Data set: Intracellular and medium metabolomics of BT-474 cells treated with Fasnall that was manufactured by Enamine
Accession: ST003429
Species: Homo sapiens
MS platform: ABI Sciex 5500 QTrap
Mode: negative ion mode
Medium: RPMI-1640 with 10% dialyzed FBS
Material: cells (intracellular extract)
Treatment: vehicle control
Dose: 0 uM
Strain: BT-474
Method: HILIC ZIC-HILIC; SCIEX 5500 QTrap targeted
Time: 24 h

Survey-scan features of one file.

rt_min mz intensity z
0.96 227.202 3.6e3 -
1.41 269.249 2.1e4 -
1.52 255.230 5.3e5 -
1.58 253.217 1.0e5 -
1.60 227.202 3.8e4 -
1.61 78.960 1.3e4 -
1.61 78.960 9.1e3 -
1.61 78.960 8.4e3 -
1.63 93.035 3.5e5 -
1.63 195.045 2.1e5 -
1.70 88.052 7.8e4 -
2.15 78.960 3.9e2 -
2.74 93.035 1.7e6 -
2.74 195.045 1.1e6 -
2.76 78.960 3.0e4 -
2.78 88.052 2.6e6 -
2.78 59.014 8.2e5 -
2.78 73.030 5.1e5 -
2.78 78.960 2.5e4 -
2.81 78.960 2.0e4 -
2.94 71.014 3.3e5 -
2.95 87.009 2.1e5 -
3.68 44.998 8.8e5 -
3.81 147.045 8.0e5 -
4.05 408.011 5.6e2 -
4.08 87.009 4.9e2 -
4.22 78.960 1.4e3 -
4.26 78.960 9.2e2 -
4.26 87.009 4.9e2 -
4.27 78.960 1.5e3 -
4.34 78.960 7.8e2 -
4.41 78.960 1.6e4 -
4.47 78.960 2.0e4 -
4.51 408.011 1.7e3 -
4.56 408.011 2.2e3 -
4.66 408.011 2.2e4 -
4.71 78.960 5.3e4 -
4.79 78.960 2.2e4 -
4.89 408.011 1.4e4 -
4.94 408.011 2.9e4 -
4.95 78.960 3.4e5 -
4.96 408.011 2.6e4 -
4.98 78.960 3.8e5 -
5.06 408.011 1.1e4 -
5.09 78.960 7.7e4 -
5.09 408.011 2.6e3 -
5.12 408.011 2.3e3 -
5.23 87.009 2.0e5 -
5.28 408.011 1.4e3 -
5.30 272.900 2.0e2 -
5.31 408.011 2.3e3 -
5.33 408.011 2.7e3 -
5.35 78.960 6.0e3 -
5.36 78.960 7.6e3 -
5.38 408.011 3.4e3 -
5.40 408.011 4.9e3 -
5.43 78.960 3.0e4 -
5.43 408.011 1.0e4 -
5.46 408.011 3.2e4 -
5.48 78.960 7.3e4 -
5.53 78.960 1.6e5 -
5.53 408.011 7.2e4 -
5.55 78.960 2.0e5 -
5.57 408.011 9.3e4 -
5.59 78.960 2.7e5 -
5.59 408.011 9.8e4 -
5.60 78.960 2.4e5 -
5.64 78.960 2.0e5 -
5.66 408.011 4.9e4 -
5.69 78.960 9.0e4 -
5.78 78.960 1.2e4 -
5.82 78.960 1.3e4 -
5.83 408.011 3.4e3 -
5.85 78.960 5.3e3 -
5.87 78.960 4.7e3 -
5.87 408.011 1.6e3 -
5.89 78.960 5.3e3 -
5.89 408.011 3.3e3 -
5.91 120.012 3.5e4 -
5.92 78.960 6.1e3 -
5.94 408.011 2.5e3 -
5.96 78.960 5.8e3 -
6.00 79.957 3.0e3 -
6.04 408.011 6.1e2 -
6.10 272.900 7.8e5 -
6.10 78.960 7.9e4 -
6.10 408.011 1.2e4 -
6.12 78.960 7.4e4 -
6.14 88.040 5.0e5 -
6.14 78.960 8.0e4 -
6.20 78.960 3.2e4 -
6.20 408.011 1.4e4 -
6.23 88.040 3.7e6 -
6.25 87.009 5.1e4 -
6.29 88.040 4.3e6 -
6.29 408.011 5.1e4 -
6.31 408.011 8.5e4 -
6.35 128.035 7.6e6 -
6.35 78.960 2.3e5 -
6.35 408.011 8.6e4 -
